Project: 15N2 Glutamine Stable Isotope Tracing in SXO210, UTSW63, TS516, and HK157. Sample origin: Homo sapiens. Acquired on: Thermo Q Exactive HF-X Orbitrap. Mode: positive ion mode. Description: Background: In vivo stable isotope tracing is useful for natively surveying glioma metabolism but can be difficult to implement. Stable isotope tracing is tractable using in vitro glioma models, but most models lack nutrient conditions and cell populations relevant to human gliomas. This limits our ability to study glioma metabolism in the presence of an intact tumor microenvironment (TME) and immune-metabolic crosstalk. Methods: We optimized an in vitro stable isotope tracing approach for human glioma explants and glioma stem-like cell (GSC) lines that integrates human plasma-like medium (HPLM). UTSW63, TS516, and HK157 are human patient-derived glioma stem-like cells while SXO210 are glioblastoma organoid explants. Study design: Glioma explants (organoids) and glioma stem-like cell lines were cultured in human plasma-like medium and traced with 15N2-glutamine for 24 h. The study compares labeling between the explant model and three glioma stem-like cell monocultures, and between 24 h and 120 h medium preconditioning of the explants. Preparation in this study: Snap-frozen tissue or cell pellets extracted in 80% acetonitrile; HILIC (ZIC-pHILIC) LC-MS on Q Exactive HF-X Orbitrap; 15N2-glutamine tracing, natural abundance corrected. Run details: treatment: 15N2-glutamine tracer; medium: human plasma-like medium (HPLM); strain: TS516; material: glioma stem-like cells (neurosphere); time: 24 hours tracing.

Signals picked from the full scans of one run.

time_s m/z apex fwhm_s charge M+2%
270 377.144 3.5e4 16 - -
270 314.145 3.2e4 12 - -
270 518.899 2.8e4 20 - -
271 232.147 1.9e5 10 - -
271 232.219 1.8e5 14 - -
271 252.048 5.0e4 14 - -
271 762.588 3.4e4 6 - -
271 465.142 3.4e4 14 - -
271 89.079 3.2e4 26 - -
271 270.109 2.2e4 11 - -
272 253.043 3.9e5 76 - -
272 270.021 4.6e4 42 - -
272 277.190 4.2e4 33 - -
272 202.216 3.9e4 39 - -
272 228.231 3.7e4 21 - -
272 254.135 3.6e4 10 - -
272 584.353 2.8e4 35 - -
272 297.081 2.7e4 32 - -
272 216.978 2.6e4 26 - -
272 199.163 2.3e4 5 - -
272 190.049 2.2e4 19 - -
272 212.152 2.1e4 76 - -
273 170.117 3.7e5 8 - -
273 148.042 2.6e5 7 - -
273 96.921 1.9e5 193 - -
273 173.080 1.7e5 9 - -
273 188.127 1.6e5 9 - -
273 226.083 1.5e5 9 - -
273 142.122 9.1e4 9 - -
273 176.037 7.8e4 7 - -
273 124.112 7.1e4 8 - -
273 233.150 6.4e4 7 - -
273 275.109 5.7e4 8 - -
273 125.096 3.5e4 14 - -
273 798.538 3.3e4 8 - -
273 262.863 3.0e4 44 - -
273 135.080 2.9e4 15 - -
273 152.107 2.8e4 6 - -
273 311.133 2.4e4 30 - -
274 85.076 6.5e4 29 - -
274 144.101 5.7e4 8 - -
274 107.085 4.5e4 11 - -
274 166.086 4.0e4 13 - -
274 230.916 2.2e4 23 - -
275 112.050 3.5e5 34 - -
275 82.945 6.2e4 14 - -
275 130.050 3.1e4 54 - -
275 270.154 2.8e4 8 - -
275 149.059 2.7e4 41 - -
275 162.076 2.5e4 42 - -
275 150.026 2.5e4 7 - -
275 348.905 2.4e4 13 - -
275 213.094 2.2e4 8 - -
277 232.162 1.6e5 8 - -
277 232.164 9.2e4 12 - -
277 224.847 8.5e4 12 - -
277 258.108 5.4e4 8 - -
277 251.053 5.1e4 25 - -
277 448.115 4.7e4 18 - -
277 236.072 3.2e4 14 - -
278 115.063 2.3e5 7 - -
278 249.106 4.8e4 6 - -
278 222.083 4.7e4 21 - -
278 213.941 3.7e4 22 - -
278 300.859 3.5e4 39 - -
278 89.481 2.6e4 13 - -
278 159.112 2.5e4 61 - -
278 94.065 2.3e4 27 - -
278 730.535 2.1e4 16 - -
279 172.119 1.1e5 8 - -
279 173.080 6.7e4 5 - -
279 344.120 5.9e4 6 - -
279 319.053 3.2e4 20 - -
279 333.333 2.6e4 15 - -
279 156.113 2.3e4 14 - -
280 178.122 1.7e5 66 - -
280 224.849 8.4e4 9 - -
280 98.919 5.9e4 14 - -
280 186.221 5.6e4 19 - -
280 170.096 5.0e4 19 - -
280 158.030 3.9e4 7 - -
280 310.200 3.5e4 27 - -
280 372.100 2.8e4 19 - -
280 126.055 2.8e4 9 - -
281 112.895 2.1e5 136 - -
281 182.190 4.3e4 19 - -
281 172.115 4.1e4 19 - -
281 262.110 4.0e4 18 - -
281 98.060 3.0e4 19 - -
281 164.091 2.9e4 14 - -
281 160.096 2.5e4 11 - -
282 139.050 1.7e5 8 - -
282 121.039 1.4e5 8 - -
282 222.054 4.2e4 11 - -
282 271.015 4.0e4 42 - -
282 335.173 3.9e4 6 - -
282 190.107 3.8e4 54 - -
282 223.081 3.1e4 39 - -
282 383.004 3.1e4 8 - -
282 650.394 2.3e4 8 - -
284 185.164 1.2e5 40 - -
285 140.037 2.4e5 7 - -
285 282.052 2.3e5 9 1 -
285 298.026 7.8e4 9 - -
285 232.060 3.2e4 30 - -
285 367.030 3.2e4 9 - -
285 116.027 3.1e4 9 - -
285 172.096 2.9e4 8 - -
285 166.072 2.8e4 7 - -
285 432.085 2.5e4 26 - -
285 114.893 2.2e4 11 - -
286 266.079 1.9e5 9 - -
286 213.097 1.5e5 27 - -
286 280.168 1.2e5 7 - -
286 242.113 8.4e4 7 - -
286 254.222 2.8e4 15 - -
286 663.450 2.2e4 13 - -
287 124.087 3.4e4 19 - -
288 212.175 1.2e5 57 - -
288 186.123 1.2e5 66 - -
288 187.126 4.0e4 18 - -
288 329.004 3.8e4 14 - -
288 276.179 3.6e4 15 - -
288 266.172 2.9e4 26 - -
288 117.065 2.6e4 12 - -
289 311.145 1.2e5 8 - -
289 253.092 7.3e4 7 - -
289 316.100 5.1e4 11 - -
289 292.045 3.9e4 7 - -
289 152.056 3.7e4 12 - -
289 376.025 3.4e4 11 - -
289 306.973 2.3e4 37 - -
289 672.405 2.2e4 11 - -
289 289.039 2.1e4 7 - -
291 313.029 1.2e5 8 1 -
291 527.159 4.1e4 7 - -
291 213.159 3.6e4 29 - -
291 140.068 3.5e4 14 - -
291 314.146 2.7e4 27 - -
291 349.007 2.6e4 5 - -
291 121.101 2.6e4 26 - -
291 100.039 2.6e4 22 - -
292 130.156 1.1e5 6 - -
292 297.055 9.6e4 9 - -
292 137.042 6.0e4 9 - -
292 360.051 3.4e4 7 - -
292 312.140 2.7e4 8 - -
292 333.032 2.6e4 8 - -
292 298.113 2.1e4 20 - -
293 137.075 6.0e4 18 - -
293 153.138 3.8e4 36 - -
293 102.066 2.6e4 8 - -
293 336.069 2.5e4 18 - -
293 240.094 2.4e4 12 - -
293 200.967 2.2e4 25 - -
294 130.162 1.7e5 14 - -
294 130.187 1.7e5 7 - -
294 137.048 6.8e4 15 - -
294 130.154 4.5e4 13 - -
294 130.165 4.2e4 15 - -
294 193.133 2.9e4 25 - -
294 76.058 2.4e4 25 - -
294 322.076 2.2e4 35 - -
295 131.156 4.0e4 15 - -
295 85.039 3.5e4 57 - -
297 322.909 3.4e4 53 - -
298 100.021 1.5e5 6 - -
298 196.983 9.2e4 7 - -
298 138.042 7.2e4 16 - -
298 181.009 6.8e4 7 - -
298 139.039 4.0e4 7 - -
298 212.957 3.6e4 8 - -
298 218.965 3.3e4 7 - -
298 118.065 3.3e4 13 - -
298 336.846 3.2e4 23 - -
298 202.991 3.1e4 7 - -
298 72.081 2.4e4 22 - -
298 126.055 2.2e4 22 - -
299 157.169 2.0e5 199 - -
299 189.073 1.7e5 14 - -
299 132.101 1.2e5 15 - -
299 195.098 5.9e4 6 - -
299 205.964 5.0e4 6 - -
299 304.898 4.5e4 25 - -
299 189.990 4.2e4 11 - -
299 200.054 4.0e4 8 - -
299 205.046 3.1e4 8 - -
299 311.133 2.5e4 12 - -
299 246.889 2.4e4 46 - -
299 98.096 2.3e4 9 - -
299 212.153 2.3e4 15 - -
299 175.998 2.3e4 8 - -
300 153.063 2.9e5 33 - -
300 338.883 5.5e4 33 - -
300 252.048 4.0e4 18 - -
300 262.110 3.9e4 7 - -
300 250.024 3.0e4 25 - -
300 178.035 2.9e4 7 - -
300 102.034 2.8e4 15 - -
300 292.034 2.7e4 26 - -
301 85.028 9.8e4 8 - -
301 290.999 4.2e4 35 - -
301 159.065 3.1e4 9 - -
301 364.879 3.0e4 30 - -
301 130.169 2.6e4 9 - -
301 118.110 2.4e4 19 - -
302 130.132 1.1e5 13 - -
302 127.123 2.9e4 11 - -
304 88.050 2.4e5 89 - -
305 210.133 3.5e5 28 1 -
305 157.108 1.2e5 47 - -
305 139.122 1.0e5 35 - -
305 320.872 6.1e4 22 - -
305 254.047 3.1e4 36 - -
305 188.128 2.3e4 16 - -
306 241.153 2.6e5 9 1 -
306 80.948 1.3e5 93 - -
306 231.083 1.1e5 8 - -
306 209.101 4.1e4 8 - -
306 212.100 2.8e4 16 - -
306 89.079 2.2e4 35 - -
307 229.154 8.1e4 8 - -
307 228.006 3.2e4 59 - -
307 247.057 3.1e4 7 - -
308 208.169 5.7e4 50 - -
309 95.060 2.3e5 90 - -
309 115.086 5.4e4 8 - -
309 265.138 2.5e4 9 - -
309 184.111 2.2e4 15 - -
309 279.083 2.2e4 9 - -
311 263.109 9.4e4 9 - -
311 275.025 4.1e4 32 - -
311 372.099 3.1e4 23 - -
311 248.034 2.2e4 22 - -
312 116.107 3.0e4 39 - -
313 148.096 3.9e4 7 - -
313 222.148 3.1e4 11 - -
313 328.160 2.2e4 20 - -
314 171.112 3.3e5 15 - -
314 119.126 6.1e4 7 - -
314 146.153 2.6e4 13 - -
315 196.094 4.8e4 7 - -
315 94.040 4.6e4 8 - -
315 132.987 3.9e4 9 - -
315 156.101 3.2e4 11 - -
315 130.122 2.4e4 7 - -
316 163.933 3.3e4 13 - -
316 332.081 2.7e4 6 - -
316 128.107 2.6e4 25 - -
318 113.047 3.3e5 9 - -
318 286.150 2.3e5 8 1 -
318 272.061 8.3e4 8 - -
318 288.034 8.2e4 7 - -
318 95.024 6.0e4 8 - -
318 115.041 4.3e4 5 - -
318 287.145 4.3e4 11 - -
318 229.094 4.2e4 7 - -
318 477.168 4.2e4 6 - -
318 251.076 3.8e4 9 - -
318 98.096 3.1e4 9 - -
318 114.893 2.2e4 32 - -
319 146.117 3.1e5 4 - -
319 213.097 1.2e5 21 - -
319 134.032 6.5e4 6 - -
319 128.081 2.2e4 19 - -
320 112.053 1.7e5 6 - -
320 267.050 3.7e4 8 - -
320 223.080 3.4e4 25 - -
320 337.146 2.9e4 11 - -
320 90.074 2.9e4 35 - -
320 372.828 2.1e4 14 - -
321 244.932 2.9e4 20 - -
322 269.896 2.5e4 20 - -
323 322.831 3.5e4 23 - -
323 170.087 2.6e4 13 - -
325 87.044 3.4e5 9 - -
325 139.111 3.1e4 50 - -
325 157.097 2.9e4 16 - -
325 108.080 2.4e4 12 - -
325 262.980 2.1e4 6 - -
326 159.157 2.9e4 13 - -
326 285.870 2.8e4 12 - -
326 129.138 2.1e4 12 - -
327 76.075 5.2e4 13 - -
327 165.086 4.4e4 5 - -
327 127.072 3.1e4 14 - -
327 216.867 2.9e4 21 - -
328 213.123 6.5e4 23 - -
328 106.086 5.3e4 21 - -
328 262.163 4.9e4 8 - -
328 134.081 3.6e4 7 - -
328 332.893 2.6e4 6 - -
329 157.108 1.3e5 44 - -
329 170.170 4.6e4 12 - -
329 105.070 3.5e4 28 - -
329 373.097 2.9e4 74 - -
331 90.091 1.4e5 72 - -
331 107.049 1.1e5 9 - -
331 134.026 7.6e4 8 - -
331 101.107 7.3e4 14 - -
331 88.021 5.4e4 9 - -
331 144.080 4.1e4 11 - -
331 93.070 3.7e4 9 - -
331 419.313 3.1e4 8 - -
331 199.000 2.2e4 8 - -
332 226.023 3.0e5 8 - -
332 241.997 9.0e4 8 - -
332 121.077 4.0e4 7 - -
332 308.026 3.6e4 9 - -
332 281.990 3.4e4 6 - -
332 250.042 3.1e4 6 - -
332 387.953 2.8e4 8 - -
332 331.987 2.4e4 7 - -
333 125.107 1.4e5 23 - -
333 131.049 1.1e5 9 - -
333 167.082 8.9e4 7 - -
333 266.015 8.3e4 7 - -
333 149.059 5.6e4 10 - -
333 270.057 3.7e4 6 - -
333 292.052 3.6e4 8 - -
333 311.000 3.1e4 6 - -
333 72.081 2.5e4 9 - -
334 188.175 5.9e4 7 - -
334 350.992 2.3e4 6 - -
335 224.845 1.1e5 24 - -
335 100.039 2.7e4 11 - -
336 204.176 3.1e5 6 - -
336 204.067 2.3e5 7 - -
336 144.101 9.9e4 10 - -
336 186.995 5.0e4 12 - -
337 153.063 1.8e5 27 - -
337 224.846 1.6e5 13 - -
337 205.120 1.2e5 9 - -
337 306.857 8.6e4 16 - -
337 316.079 5.4e4 16 - -
337 290.883 4.8e4 5 - -
337 184.061 4.6e4 8 - -
337 76.039 4.1e4 14 - -
339 118.089 3.4e5 8 - -
339 291.068 2.5e5 10 - -
339 118.082 2.4e5 6 - -
339 226.104 1.8e5 9 - -
339 200.893 1.2e5 42 - -
339 269.087 1.1e5 7 - -
339 105.042 9.5e4 19 - -
339 145.049 7.9e4 10 - -
339 300.859 6.6e4 12 - -
339 192.110 6.3e4 15 - -
339 112.978 5.6e4 13 - -
339 169.133 5.4e4 17 - -
339 109.076 4.8e4 23 - -
340 307.042 3.8e5 9 - -
340 268.103 3.2e5 9 - -
340 118.080 1.8e5 9 - -
340 312.066 1.7e5 9 - -
340 257.146 1.4e5 5 - -
340 84.044 1.3e5 8 - -
340 213.098 1.2e5 17 - -
340 242.078 1.2e5 6 - -
340 118.094 1.2e5 7 - -
340 295.102 1.0e5 60 - -
340 385.152 9.1e4 9 - -
340 80.954 4.6e4 19 - -
340 77.580 3.9e4 9 - -
340 186.034 3.7e4 14 - -
341 177.134 2.7e5 6 - -
341 115.123 2.6e5 14 - -
341 143.117 2.0e5 20 - -
341 114.073 1.9e5 160 - -
341 204.133 1.6e5 6 - -
341 167.048 1.5e5 21 - -
341 192.039 1.4e5 8 - -
341 328.040 1.3e5 8 - -
341 119.083 1.2e5 7 - -
341 266.864 1.1e5 23 - -
341 169.037 7.9e4 6 - -
341 456.123 6.5e4 13 - -
341 171.125 5.8e4 14 - -
341 760.581 5.8e4 13 - -
341 313.050 5.5e4 8 - -
341 350.023 5.2e4 9 - -
341 282.895 4.7e4 17 - -
341 153.053 4.7e4 12 - -
341 77.625 4.6e4 13 - -
341 136.112 3.8e4 10 - -
341 228.231 3.7e4 26 - -
342 184.919 1.1e5 23 - -
342 202.969 8.2e4 14 - -
342 117.102 8.2e4 20 - -
342 102.055 7.1e4 9 - -
342 206.129 6.3e4 12 - -
342 77.637 3.6e4 9 - -
343 264.081 3.5e5 7 - -
343 280.054 2.6e5 7 - -
343 202.107 1.2e5 7 - -
343 90.055 8.1e4 17 - -
343 222.083 4.6e4 17 - -
343 393.172 3.9e4 8 - -
344 258.073 1.5e5 6 - -
344 250.891 1.0e5 12 - -
